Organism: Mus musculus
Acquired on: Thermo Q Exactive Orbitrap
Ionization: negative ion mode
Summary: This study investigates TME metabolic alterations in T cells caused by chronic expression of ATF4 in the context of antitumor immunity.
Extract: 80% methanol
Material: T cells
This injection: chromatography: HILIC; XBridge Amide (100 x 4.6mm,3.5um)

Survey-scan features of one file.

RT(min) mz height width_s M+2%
3.08 130.104 8.1e4 47 -
3.08 116.038 5.3e4 35 -
3.11 281.151 3.8e5 7 -
3.11 130.083 3.8e5 76 -
3.11 267.233 2.9e5 10 -
3.11 191.108 2.9e5 7 -
3.11 248.080 2.9e5 8 -
3.11 291.210 2.0e5 5 -
3.11 327.254 1.9e5 10 -
3.11 179.071 1.9e5 10 -
3.11 151.088 1.7e5 8 -
3.11 88.937 1.7e5 17 -
3.11 321.244 1.4e5 12 -
3.11 222.098 1.4e5 236 -
3.11 301.217 1.4e5 7 -
3.11 221.155 1.2e5 10 -
3.11 213.150 1.2e5 8 -
3.11 319.192 9.3e4 7 -
3.11 212.104 8.7e4 148 -
3.11 159.030 6.9e4 22 -
3.11 94.972 6.3e4 133 -
3.11 257.162 5.6e4 25 -
3.11 166.062 5.1e4 17 -
3.13 301.239 3.6e5 8 -
3.13 337.237 3.4e5 8 -
3.13 177.092 3.2e5 7 -
3.13 299.202 2.8e5 7 -
3.13 271.228 2.6e5 8 -
3.13 251.129 2.3e5 7 -
3.13 370.279 1.8e5 5 -
3.13 199.134 1.5e5 8 -
3.13 63.810 1.4e5 7 -
3.13 325.275 1.4e5 10 -
3.13 267.124 9.5e4 15 -
3.13 162.056 8.5e4 130 -
3.13 355.322 8.1e4 12 -
3.13 234.108 7.1e4 59 -
3.16 248.960 4.2e5 7 -
3.16 641.407 3.5e5 7 -
3.16 226.979 3.1e5 7 -
3.16 150.056 8.7e4 151 -
3.16 167.046 8.7e4 148 -
3.16 211.109 7.6e4 50 -
3.16 119.031 7.0e4 79 -
3.16 182.057 6.2e4 67 -
3.16 119.039 6.0e4 10 -
3.19 287.223 4.7e5 7 -
3.19 255.124 4.4e5 10 -
3.19 488.238 4.2e5 10 -
3.19 371.060 3.8e5 7 -
3.19 130.051 3.5e5 43 -
3.19 281.059 3.4e5 8 -
3.19 431.171 2.8e5 7 -
3.19 335.223 2.7e5 10 -
3.19 152.035 2.7e5 8 -
3.19 162.894 2.4e5 8 -
3.19 423.140 2.4e5 7 -
3.19 116.907 2.4e5 8 -
3.19 423.152 2.3e5 7 -
3.19 299.223 2.3e5 10 -
3.19 118.904 2.2e5 10 -
3.19 209.155 2.1e5 8 -
3.19 160.897 1.8e5 10 -
3.19 223.134 1.8e5 10 -
3.19 157.062 1.5e5 148 -
3.19 194.989 1.5e5 8 -
3.19 327.291 1.2e5 10 -
3.19 210.963 1.2e5 8 -
3.22 197.155 3.6e5 10 -
3.22 165.979 1.6e5 5 -
3.22 273.207 1.2e5 8 -
3.22 360.240 1.1e5 7 -
3.22 89.047 1.1e5 22 -
3.22 171.078 1.0e5 67 -
3.24 305.176 4.1e5 8 -
3.24 283.228 3.7e5 10 -
3.24 319.228 3.7e5 10 -
3.24 155.071 2.9e5 29 -
3.24 235.170 1.8e5 7 -
3.24 217.119 1.7e5 8 -
3.24 192.067 1.3e5 19 -
3.24 295.228 1.1e5 13 -
3.24 287.150 7.2e4 29 -
3.27 169.087 3.8e5 13 -
3.27 459.166 3.1e5 7 -
3.27 277.181 1.9e5 8 -
3.27 225.062 1.5e5 7 -
3.27 183.139 1.1e5 32 -
3.27 211.170 1.1e5 12 -
3.27 165.019 9.6e4 7 -
3.27 259.191 9.5e4 7 -
3.27 124.004 8.0e4 32 -
3.27 207.139 7.7e4 18 -
3.30 257.139 3.6e5 9 -
3.30 437.138 2.6e5 7 -
3.30 273.134 2.5e5 10 -
3.30 362.172 2.0e5 9 -
3.30 229.181 2.0e5 9 -
3.30 271.155 1.0e5 25 -
3.30 245.139 7.6e4 13 -
3.30 301.130 7.6e4 12 -
3.30 388.224 6.8e4 18 -
3.30 211.098 4.8e4 19 -
3.33 255.197 3.4e5 12 -
3.33 378.167 1.5e5 10 -
3.33 130.070 9.1e4 68 -
3.33 563.251 7.6e4 8 -
3.33 197.082 6.2e4 10 -
3.33 141.056 5.3e4 9 -
3.33 229.156 4.9e4 17 -
3.33 154.015 4.3e4 10 -
3.36 285.243 2.6e5 12 -
3.36 150.002 2.1e5 7 -
3.36 129.019 9.5e4 52 -
3.36 341.161 9.4e4 10 -
3.36 169.123 7.3e4 24 -
3.36 271.191 4.5e4 9 -
3.39 413.218 2.6e5 8 -
3.39 383.132 1.5e5 10 -
3.39 257.212 1.4e5 29 -
3.39 475.161 1.3e5 8 -
3.39 289.166 1.2e5 15 -
3.39 113.061 1.2e5 15 -
3.39 99.045 1.0e5 22 -
3.39 347.208 9.6e4 12 -
3.39 329.234 7.5e4 10 -
3.39 405.250 7.2e4 7 -
3.39 72.993 7.0e4 24 -
3.39 151.077 6.3e4 7 -
3.39 253.181 5.0e4 20 -
3.39 198.114 3.8e4 22 -
3.41 134.895 2.7e5 34 -
3.41 195.139 2.3e5 8 -
3.41 185.082 2.3e5 17 -
3.41 89.028 1.9e5 32 -
3.41 257.176 1.9e5 7 -
3.41 305.161 1.4e5 14 -
3.41 115.004 1.3e5 8 -
3.41 305.116 1.1e5 10 -
3.41 303.145 1.0e5 13 -
3.41 363.203 7.7e4 15 -
3.41 241.108 6.9e4 27 -
3.41 248.973 6.9e4 25 -
3.41 159.030 6.4e4 17 -
3.41 112.015 4.7e4 17 -
3.41 203.083 4.5e4 14 -
3.41 195.114 4.5e4 22 -
3.41 273.171 3.9e4 10 -
3.44 120.038 4.1e5 158 -
3.44 267.112 3.5e5 7 -
3.44 241.181 3.0e5 12 -
3.44 334.141 2.4e5 7 -
3.44 243.160 1.8e5 8 -
3.44 311.223 1.7e5 17 -
3.44 512.276 1.0e5 7 -
3.44 345.128 9.7e4 7 -
3.44 154.991 9.7e4 7 -
3.44 259.119 9.5e4 15 -
3.44 289.202 7.8e4 8 -
3.44 245.103 6.1e4 22 -
3.44 123.009 5.9e4 29 -
3.44 317.161 5.5e4 15 -
3.44 84.009 5.5e4 15 -
3.47 130.083 3.7e5 54 -
3.47 255.088 2.0e5 10 -
3.47 482.294 1.8e5 7 -
3.47 92.975 1.4e5 160 -
3.47 309.171 8.9e4 24 -
3.47 201.077 7.2e4 20 -
3.47 281.139 6.4e4 8 -
3.47 327.254 5.8e4 12 -
3.47 327.218 5.4e4 14 -
3.47 100.040 5.1e4 24 -
3.47 183.066 4.8e4 15 -
3.47 154.062 4.8e4 29 -
3.47 170.082 4.1e4 8 -
3.50 159.066 4.3e5 10 -
3.50 127.051 4.1e5 138 -
3.50 155.108 4.1e5 10 -
3.50 277.145 3.9e5 10 -
3.50 453.132 3.2e5 17 33
3.50 171.012 2.8e5 7 -
3.50 249.078 1.8e5 8 -
3.50 263.092 1.7e5 8 -
3.50 116.068 1.0e5 32 -
3.50 117.069 7.1e4 55 -
3.50 143.046 5.5e4 27 -
3.50 195.811 5.5e4 22 -
3.50 375.203 4.3e4 7 -
3.50 116.077 4.1e4 8 -
3.53 201.150 2.1e5 17 -
3.53 191.108 1.0e5 14 -
3.53 181.124 7.8e4 20 -
3.53 196.073 6.2e4 69 -
3.53 119.017 5.3e4 17 -
3.56 233.104 4.6e5 77 -
3.56 227.165 3.9e5 10 -
3.56 449.151 2.7e5 12 -
3.56 129.931 2.3e5 25 -
3.56 229.144 2.2e5 13 -
3.56 199.061 1.4e5 12 -
3.56 233.176 1.4e5 7 -
3.56 142.975 7.5e4 29 -
3.56 145.070 4.5e4 17 -
3.56 135.020 4.4e4 13 -
3.56 150.031 4.4e4 20 -
3.56 66.018 4.2e4 20 -
3.56 293.125 3.9e4 29 -
3.58 283.191 1.6e5 15 -
3.58 261.134 1.1e5 10 -
3.58 219.087 1.1e5 15 -
3.58 82.954 1.1e5 8 -
3.58 127.001 7.5e4 29 -
3.58 251.165 5.8e4 27 -
3.58 275.150 5.2e4 17 -
3.58 227.083 4.9e4 20 -
3.61 197.093 2.8e5 10 -
3.61 73.030 2.5e5 133 -
3.61 243.196 2.4e5 8 -
3.61 267.160 2.1e5 10 -
3.61 313.238 2.1e5 18 -
3.61 239.165 1.5e5 8 -
3.61 237.150 1.2e5 12 -
3.61 255.160 1.2e5 15 -
3.61 319.130 8.8e4 64 -
3.61 96.970 7.5e4 24 -
3.61 227.092 7.1e4 10 -
3.61 156.998 4.9e4 32 -
3.61 212.137 3.8e4 7 -
3.61 181.072 3.6e4 17 -
3.64 299.106 2.7e5 8 -
3.64 840.583 2.5e5 5 -
3.64 868.613 2.2e5 7 -
3.64 866.598 2.1e5 7 -
3.64 171.066 1.6e5 152 -
3.64 301.103 9.4e4 7 -
3.64 198.088 9.2e4 94 -
3.64 323.150 8.9e4 7 -
3.64 187.061 5.5e4 13 -
3.64 149.065 5.4e4 29 -
3.64 108.045 4.0e4 17 -
3.64 228.065 3.8e4 8 -
3.67 143.071 4.4e5 8 -
3.67 177.092 3.5e5 8 -
3.67 239.032 2.4e5 7 -
3.67 842.598 1.9e5 7 -
3.67 205.073 6.3e4 30 -
3.67 243.081 6.2e4 59 -
3.67 149.047 5.9e4 13 -
3.69 210.088 3.8e5 84 -
3.69 746.516 2.6e5 8 -
3.69 748.534 2.2e5 7 -
3.69 221.082 1.6e5 7 -
3.69 343.177 1.4e5 7 -
3.69 774.550 1.1e5 7 -
3.69 804.580 1.0e5 7 -
3.69 175.076 1.0e5 5 -
3.69 801.581 1.0e5 7 -
3.69 116.068 1.0e5 13 -
3.69 184.073 9.1e4 69 -
3.69 207.089 7.3e4 88 -
3.69 198.150 7.0e4 86 -
3.69 129.051 5.5e4 34 -
3.69 119.171 5.0e4 32 -
3.69 208.073 4.2e4 12 -
3.72 289.121 4.2e5 7 -
3.72 804.618 2.8e5 10 -
3.72 750.549 2.4e5 8 -
3.72 88.936 1.7e5 53 -
3.72 89.029 7.4e4 23 -
3.75 110.976 2.4e5 7 -
3.75 762.536 2.1e5 5 -
3.75 738.512 1.3e5 7 -
3.78 199.134 4.4e5 20 -
3.78 126.936 4.3e5 7 -
3.78 716.527 3.6e5 5 -
3.78 130.051 3.3e5 12 -
3.78 700.533 3.0e5 7 -
3.78 128.933 2.8e5 7 -
3.78 285.090 2.5e5 12 -
3.78 742.542 2.5e5 8 -
3.78 736.518 1.4e5 8 -
3.78 345.102 9.1e4 7 -
3.78 265.075 8.1e4 28 -
3.78 159.965 7.9e4 45 -
3.78 249.134 6.8e4 18 -
3.80 219.103 4.2e5 12 -
3.80 130.082 3.9e5 22 -
3.80 89.022 3.7e5 48 -
3.80 499.233 3.6e5 8 -
3.80 309.134 3.3e5 8 -
3.80 215.165 2.9e5 8 -
3.80 788.550 2.8e5 8 -
3.80 312.109 2.6e5 7 -
3.80 347.090 2.1e5 8 -
3.80 172.062 1.7e5 12 -
3.80 129.051 1.3e5 15 -
3.80 379.177 1.2e5 7 -
3.80 270.208 1.2e5 8 -
3.80 744.557 1.2e5 8 -
3.80 279.124 1.1e5 13 -
3.80 129.061 1.1e5 15 -
3.80 141.092 9.9e4 30 -
3.80 287.087 9.7e4 10 -
3.80 223.134 8.1e4 32 -
3.80 339.145 8.1e4 10 -
3.80 728.563 7.5e4 15 -
3.80 131.060 6.8e4 43 -
3.80 190.072 6.8e4 62 -
3.80 115.059 4.5e4 28 -
3.83 227.129 4.6e5 8 -
3.83 370.108 4.5e5 5 -
3.83 554.348 3.7e5 5 -
3.83 197.118 3.6e5 13 -
3.83 285.207 3.6e5 10 -
3.83 201.113 3.6e5 13 -
3.83 115.076 3.4e5 38 -
3.83 241.144 3.1e5 12 -
3.83 183.103 2.9e5 32 -
3.83 187.098 2.9e5 55 -
3.83 173.082 2.3e5 42 -
3.83 287.223 2.2e5 7 -
3.83 286.129 2.2e5 5 -
3.83 183.066 2.0e5 18 -
3.83 431.135 1.9e5 7 -
3.83 299.223 1.8e5 10 -
3.83 133.992 1.7e5 7 -
3.83 552.272 1.6e5 5 -
3.83 213.113 1.5e5 13 -
3.83 177.056 1.5e5 8 -
3.83 243.124 1.4e5 12 -
3.83 209.082 1.3e5 5 -
3.83 249.124 1.2e5 7 -
3.83 278.153 1.2e5 5 -
3.83 211.098 1.2e5 13 -
3.83 189.113 1.1e5 30 -
3.83 582.379 1.1e5 8 -
3.83 245.139 1.0e5 18 -
3.83 225.113 1.0e5 10 -
3.83 331.116 1.0e5 10 -
3.83 263.032 9.8e4 8 -
3.83 89.003 9.2e4 18 -
3.83 203.129 8.8e4 25 -
3.83 130.104 8.7e4 39 -
3.83 154.087 8.5e4 73 -
3.83 229.108 7.9e4 18 -
3.83 213.077 7.9e4 28 -
3.83 259.155 7.8e4 33 -
3.83 313.129 6.0e4 13 -
3.83 180.067 5.0e4 38 -
3.83 301.238 4.7e4 10 -
3.86 228.160 3.9e5 12 -
3.86 217.145 1.4e5 12 -
3.86 197.082 1.4e5 15 -
3.86 127.076 1.1e5 13 -
3.86 437.241 1.0e5 15 -
3.86 146.082 9.0e4 15 -
3.86 181.087 8.8e4 33 -
3.86 299.114 8.4e4 10 -
3.86 343.213 8.0e4 7 -
3.86 209.118 7.1e4 18 -
3.86 231.124 7.0e4 15 -
3.86 153.092 5.8e4 12 -
3.86 245.103 5.0e4 13 -
3.89 201.025 2.8e5 23 -
3.89 217.003 2.4e5 33 -
3.89 215.092 1.2e5 30 -
3.89 142.087 7.9e4 170 -
3.89 170.082 5.1e4 32 -
3.91 130.051 3.6e5 17 -
3.91 199.098 2.1e5 37 -
3.91 130.127 1.9e5 38 -
3.91 89.047 1.4e5 53 -
3.91 116.067 1.3e5 67 -
3.91 371.150 1.2e5 10 -
3.91 130.070 9.9e4 50 -
3.91 419.171 9.4e4 10 -
3.91 89.034 7.4e4 77 -
3.91 89.015 7.3e4 87 -
3.91 191.071 4.7e4 20 -
3.94 271.191 1.6e5 13 -
3.94 149.024 1.3e5 38 -
3.94 119.017 7.5e4 18 -
3.97 101.061 2.8e5 57 -
3.97 221.139 2.0e5 32 -
3.97 146.046 1.2e5 44 -
3.97 141.056 5.4e4 78 -
3.97 143.046 5.0e4 7 -
4.00 121.018 1.5e5 33 -
4.00 89.034 6.9e4 15 -
4.00 241.108 4.6e4 13 -
4.00 161.082 4.3e4 50 -
4.00 225.088 3.9e4 32 -
4.02 321.102 6.0e4 12 -
4.02 89.044 5.3e4 20 -
4.02 176.093 5.1e4 12 -
4.02 116.043 3.6e4 15 -
4.05 130.095 1.0e5 58 -
4.05 193.108 5.6e4 35 -
4.05 121.309 4.3e4 15 -
